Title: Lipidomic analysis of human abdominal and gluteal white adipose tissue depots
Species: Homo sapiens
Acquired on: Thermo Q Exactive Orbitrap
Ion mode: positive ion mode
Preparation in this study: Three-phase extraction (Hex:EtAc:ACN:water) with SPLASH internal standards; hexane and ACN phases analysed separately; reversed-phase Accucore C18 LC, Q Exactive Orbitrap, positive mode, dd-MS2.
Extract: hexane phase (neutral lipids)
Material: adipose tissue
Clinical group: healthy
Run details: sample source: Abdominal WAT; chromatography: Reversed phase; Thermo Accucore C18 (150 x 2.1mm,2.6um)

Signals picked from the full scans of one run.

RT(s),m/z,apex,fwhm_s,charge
811,595.531,5.2e5,13,1
811,675.471,3.5e5,11,-
811,702.490,3.5e5,13,-
811,677.495,3.1e5,11,-
811,493.351,1.8e5,168,-
811,529.463,1.7e5,13,-
811,1007.790,1.6e5,11,-
811,754.656,1.6e5,51,-
811,803.639,1.5e5,13,-
811,798.682,1.1e5,16,-
811,779.660,9.7e4,64,-
811,757.593,9.2e4,13,-
811,259.191,8.2e4,56,-
811,919.817,8.1e4,98,-
814,909.716,8.9e4,45,-
814,300.218,8.5e4,37,-
814,710.593,8.4e4,32,-
816,421.336,9.6e4,89,-
816,301.901,8.4e4,11,-
819,586.542,1.1e6,16,-
819,607.472,3.5e5,13,1
819,659.480,2.5e5,11,-
819,551.504,1.6e5,16,-
822,312.327,1.3e5,329,-
822,785.628,1.0e5,43,-
824,997.313,6.1e5,11,1
824,996.312,6.0e5,11,-
824,630.620,1.8e5,19,-
824,552.198,7.7e4,32,-
827,629.556,1.2e6,35,-
827,780.672,3.8e5,16,1
827,806.689,2.9e5,40,1
827,666.604,2.9e5,11,-
827,341.306,2.8e5,53,-
827,337.274,1.8e5,35,-
827,655.337,1.5e5,311,-
827,698.594,1.3e5,40,-
827,459.303,1.3e5,86,-
827,804.673,1.2e5,24,-
827,750.626,1.1e5,251,-
827,533.443,1.1e5,32,-
827,411.173,1.1e5,311,-
827,256.264,1.1e5,321,-
827,257.190,1.1e5,308,-
827,289.274,9.8e4,200,-
827,404.302,9.4e4,179,-
827,255.160,9.2e4,265,-
827,560.472,9.1e4,29,-
827,579.585,9.0e4,11,-
827,301.294,8.8e4,27,-
827,315.254,8.8e4,19,-
827,682.364,8.6e4,11,-
827,448.352,7.4e4,13,-
830,272.259,8.2e5,458,1
830,371.316,7.9e5,458,1
830,419.316,5.2e5,88,-
830,251.047,5.0e5,458,-
830,411.400,4.0e5,11,-
830,626.574,3.5e5,13,1
830,730.599,3.4e5,13,-
830,428.426,3.2e5,11,-
830,642.567,2.9e5,13,-
830,752.641,2.9e5,96,1
830,683.604,2.8e5,27,-
830,631.529,2.5e5,13,1
830,726.625,2.4e5,24,1
830,637.306,1.9e5,83,-
830,694.599,1.6e5,16,-
830,433.333,1.4e5,123,-
830,313.098,1.3e5,11,-
830,531.410,1.3e5,120,-
830,820.704,1.1e5,21,-
830,464.375,1.1e5,257,-
830,670.563,1.0e5,111,-
830,876.734,1.0e5,62,-
830,288.254,1.0e5,92,-
830,850.717,9.7e4,16,-
830,573.492,8.6e4,13,-
830,490.427,8.4e4,24,-
830,425.366,8.2e4,107,-
830,647.385,8.2e4,13,-
830,375.322,8.0e4,27,-
832,646.615,1.3e6,11,1
832,792.673,8.7e5,24,1
832,708.614,8.0e5,19,1
832,668.598,6.5e5,13,-
832,832.705,3.1e5,16,1
835,578.589,9.3e5,13,1
835,837.659,1.6e5,43,-
835,396.908,8.7e4,29,-
835,558.403,7.8e4,19,-
838,797.628,6.8e5,21,1
838,675.497,5.7e5,29,1
838,600.573,2.6e5,11,-
838,813.602,1.5e5,16,-
838,605.513,1.4e5,13,-
838,385.211,7.8e4,11,-
838,298.246,7.6e4,75,-
838,385.874,7.1e4,16,-
840,358.202,2.6e5,324,-
840,838.749,8.5e4,32,-
843,771.612,1.1e6,19,1
843,737.571,5.5e5,27,1
843,787.586,2.3e5,21,1
843,269.227,1.6e5,16,-
843,852.730,9.9e4,27,-
846,766.657,1.4e6,29,1
846,633.508,9.3e5,13,1
846,727.529,5.0e5,21,-
846,734.629,4.0e5,29,1
846,745.597,2.7e5,21,1
846,831.667,9.4e4,11,-
848,272.945,1.1e5,311,-
848,571.461,1.1e5,102,-
848,432.282,9.8e4,78,-
848,549.919,8.9e4,59,-
848,504.860,8.9e4,24,-
848,326.233,8.7e4,273,-
848,267.232,8.0e4,19,-
848,328.358,7.6e4,35,-
851,647.506,5.2e5,13,1
851,740.641,4.3e5,22,1
851,755.656,2.4e5,11,-
851,579.582,2.3e5,11,-
851,777.640,1.8e5,13,-
851,643.571,1.4e5,29,-
851,902.748,1.2e5,78,-
851,507.139,1.1e5,148,-
851,457.273,1.0e5,22,-
851,826.712,9.7e4,13,-
851,426.842,9.7e4,65,-
851,414.184,9.4e4,81,-
851,268.199,8.7e4,254,-
851,452.235,8.7e4,79,-
851,934.807,8.6e4,35,-
851,821.743,8.5e4,19,-
851,687.202,8.3e4,46,-
854,701.513,1.2e6,11,1
854,429.241,1.1e6,49,1
854,732.615,9.5e5,24,1
854,685.438,9.1e5,22,1
854,701.410,8.1e5,16,1
854,399.179,3.9e5,86,-
854,709.618,3.7e5,13,-
854,351.100,2.9e5,81,-
854,681.422,2.7e5,19,1
854,626.574,2.7e5,11,-
854,631.528,2.3e5,14,-
854,369.888,1.7e5,578,-
854,669.587,1.6e5,38,-
854,573.851,1.6e5,378,-
854,904.831,1.6e5,332,-
854,753.545,1.5e5,22,1
854,422.327,1.4e5,175,-
854,317.116,1.3e5,62,-
854,760.643,1.1e5,19,-
854,490.376,9.8e4,43,-
854,342.869,9.7e4,129,-
854,442.126,9.5e4,113,-
854,415.107,9.1e4,124,-
854,317.886,8.8e4,40,-
854,340.394,8.8e4,30,-
854,358.855,8.7e4,70,-
854,439.873,8.0e4,51,-
854,614.819,7.4e4,40,-
854,270.215,6.9e4,48,-
856,594.582,2.2e5,11,-
856,411.120,1.1e5,324,-
856,283.227,9.6e4,22,-
856,285.335,9.5e4,43,-
856,719.856,9.1e4,54,-
856,570.438,9.1e4,46,-
856,479.263,8.7e4,108,-
859,620.599,8.0e5,14,1
859,642.582,5.3e5,11,-
859,446.889,1.1e5,103,-
859,289.274,9.3e4,33,-
859,881.762,8.7e4,115,-
859,385.874,8.2e4,30,-
859,611.546,7.9e4,27,-
862,324.218,1.3e5,311,-
862,301.901,8.5e4,33,-
864,605.513,9.6e4,11,-
864,561.111,7.1e4,19,-
867,782.584,4.1e5,11,1
867,756.614,3.9e5,11,-
867,765.557,2.5e5,11,-
867,761.570,2.4e5,16,-
867,787.540,2.3e5,11,-
867,642.568,1.7e5,30,-
867,559.519,1.0e5,119,-
867,710.594,8.0e4,13,-
870,784.646,2.6e5,16,-
870,552.198,7.4e4,33,-
875,301.142,9.0e5,137,-
875,385.155,9.1e4,33,-
875,455.315,8.5e4,30,-
875,266.173,7.3e4,19,-
878,694.600,3.4e5,41,1
878,699.555,2.3e5,33,1
878,720.615,2.0e5,30,1
878,725.571,1.2e5,19,-
881,335.126,7.5e5,137,1
881,666.605,5.7e5,16,1
881,671.560,4.6e5,16,1
881,1070.331,4.2e5,11,1
881,668.584,3.2e5,43,-
881,673.539,2.1e5,35,1
881,782.687,1.3e5,52,-
881,417.346,1.0e5,121,-
881,349.061,1.0e5,103,-
884,787.641,1.0e5,30,-
884,370.296,9.5e4,311,-
884,514.411,8.2e4,62,-
886,436.872,1.1e5,143,-
886,820.705,7.9e4,16,-
889,677.513,1.0e6,16,1
889,685.619,4.0e5,16,-
889,439.381,2.7e5,19,-
889,789.601,1.6e5,38,-
889,884.737,1.4e5,60,-
889,889.692,1.3e5,57,-
889,811.644,1.2e5,91,-
889,603.535,1.0e5,71,-
889,454.294,9.1e4,81,-
889,280.236,7.5e4,35,-
892,508.547,2.7e5,11,-
892,536.167,1.5e5,43,-
892,863.676,1.4e5,49,-
892,858.720,1.4e5,62,-
892,910.757,1.2e5,49,-
892,253.180,1.2e5,62,-
892,270.280,8.4e4,27,-
892,378.901,8.0e4,73,-
892,328.358,7.7e4,33,-
894,763.586,3.5e5,19,1
894,911.728,1.4e5,30,-
894,408.231,8.3e4,70,-
894,514.377,7.9e4,27,-
894,558.403,7.3e4,22,-
897,654.617,1.0e6,13,1
897,834.720,9.6e5,46,1
897,839.675,9.3e5,40,1
897,758.631,5.2e5,19,1
897,638.657,5.0e5,13,-
897,605.551,2.2e5,11,-
897,855.647,1.3e5,27,-
897,933.797,1.0e5,27,-
897,429.262,9.5e4,41,-
897,480.842,7.3e4,38,-
900,634.615,4.0e5,11,-
900,915.707,1.2e5,51,1
900,385.211,1.0e5,54,-
900,269.248,9.5e4,311,-
900,937.746,8.9e4,35,-
900,259.191,7.9e4,62,-
903,808.704,6.3e5,16,1
903,813.659,5.9e5,19,1
903,394.302,1.4e5,124,-
903,651.337,8.0e4,52,-
905,619.529,8.8e5,13,1
905,614.573,3.7e5,13,-
908,865.690,9.3e5,43,1
908,299.111,2.4e5,200,-
908,909.720,1.9e5,35,-
908,881.663,1.1e5,32,-
908,304.155,1.1e5,319,-
908,549.489,1.1e5,19,-
911,860.735,9.7e5,46,1
911,301.901,7.9e4,13,-
913,755.560,1.3e6,19,1
913,762.660,1.1e6,22,1
913,648.630,5.4e5,13,1
913,878.745,2.8e5,35,1
913,281.175,1.1e5,319,-
913,313.366,1.1e5,329,-
913,883.703,1.0e5,13,-
913,385.155,8.1e4,48,-
916,765.602,1.7e6,32,1
916,930.777,4.7e5,24,1
916,904.761,4.4e5,57,1
916,781.576,3.9e5,48,-
916,935.736,1.9e5,22,-
916,358.854,1.2e5,24,-
916,919.814,8.0e4,16,-
919,917.722,6.7e5,59,-
919,852.730,1.4e5,35,-
919,575.505,1.1e5,30,-
919,933.693,1.1e5,27,-
919,291.196,9.7e4,308,-
919,459.303,7.6e4,32,-
921,703.529,1.7e6,13,1
921,628.602,1.3e6,11,1
921,794.688,2.6e5,24,1
921,778.656,2.1e5,62,1
921,425.216,2.0e5,200,-
921,853.731,1.4e5,54,-
921,383.316,1.3e5,32,-
921,356.910,9.5e4,43,-
921,280.236,8.2e4,16,-
924,913.772,4.7e5,59,-
924,537.573,2.3e5,11,-
924,799.643,2.1e5,22,1
924,546.832,1.0e5,214,-
924,933.796,9.6e4,16,-
924,285.207,9.1e4,81,-
927,696.615,1.1e6,46,1
927,807.592,5.1e5,19,1
927,627.540,8.7e4,43,-
927,385.211,8.6e4,35,-
927,764.640,8.1e4,22,-
929,701.571,6.1e5,43,-
929,768.672,1.8e5,19,-
929,773.625,1.5e5,14,-
929,717.544,1.2e5,32,-
929,279.181,7.4e4,24,-
932,886.751,1.3e6,56,1
932,891.707,1.0e6,64,1
932,675.555,4.3e5,19,1
932,836.678,3.0e5,24,1
932,841.634,2.4e5,19,1
932,907.678,1.4e5,29,1
932,495.835,8.7e4,21,-
935,784.646,8.2e5,22,1
935,789.601,6.0e5,22,1
935,782.582,4.3e5,16,1
935,787.540,2.4e5,11,-
935,805.576,1.4e5,19,-
935,442.302,1.1e5,124,-
935,804.673,1.0e5,43,-
935,822.719,8.8e4,30,-
935,550.418,8.7e4,54,-
938,648.631,1.4e6,13,1
938,414.270,1.1e6,140,1
938,670.611,9.7e5,11,1
938,269.227,2.8e5,16,-
938,302.145,1.8e5,135,-
940,622.615,7.3e5,13,1
940,644.597,5.5e5,13,1
940,393.299,5.3e5,145,-
940,427.847,9.6e4,137,-
943,727.586,6.6e5,32,1
946,817.633,1.2e6,43,1
946,722.631,9.8e5,35,1
946,833.607,3.1e5,40,1
946,743.561,1.3e5,24,-
948,536.439,6.9e5,21,1
948,810.663,6.3e5,13,1
948,815.618,4.6e5,11,1
948,702.574,3.0e5,43,-
948,862.694,2.0e5,16,1
948,867.649,1.3e5,11,-
948,464.375,8.4e4,30,-
951,478.845,1.1e5,316,-
954,670.600,2.1e5,19,-
954,830.689,1.1e5,29,-
959,912.767,8.5e5,59,-
959,642.617,5.7e5,13,-
959,810.719,5.2e5,43,-
959,753.602,5.0e5,35,1
959,815.672,4.3e5,27,1
959,918.725,4.3e5,59,-
959,370.129,1.2e5,329,-
959,641.839,1.2e5,159,-
962,620.635,1.4e6,13,1
962,748.645,8.1e5,27,1
962,843.703,7.1e5,43,1
962,498.902,5.3e5,392,-
962,938.784,2.5e5,59,-
962,779.618,2.2e5,48,1
962,944.742,1.7e5,51,-
962,909.792,1.4e5,86,-
962,308.280,1.0e5,327,-
964,493.426,3.4e5,13,-
964,874.749,2.7e5,30,1
964,812.732,2.5e5,43,-
964,521.458,2.4e5,19,-
964,911.706,1.9e5,16,-
964,410.857,1.6e5,384,-
964,275.259,1.2e5,338,-
967,451.231,3.6e5,208,-
967,773.545,2.3e5,43,-
967,879.705,1.8e5,19,-
967,267.172,1.6e5,392,-
967,358.151,1.3e5,153,-
967,724.609,1.2e5,24,-
970,467.410,6.9e5,13,1
970,465.394,2.5e5,32,-
970,943.737,2.3e5,46,-
970,298.347,1.3e5,329,-
970,692.836,1.3e5,201,-
970,928.759,1.3e5,11,-
970,571.461,1.1e5,48,-
972,932.791,1.1e6,22,1
972,439.379,6.9e5,16,-
972,883.679,5.9e5,19,1
972,519.441,4.6e5,13,-
972,774.661,4.3e5,51,-
972,800.677,4.3e5,43,-
972,808.702,4.1e5,27,1
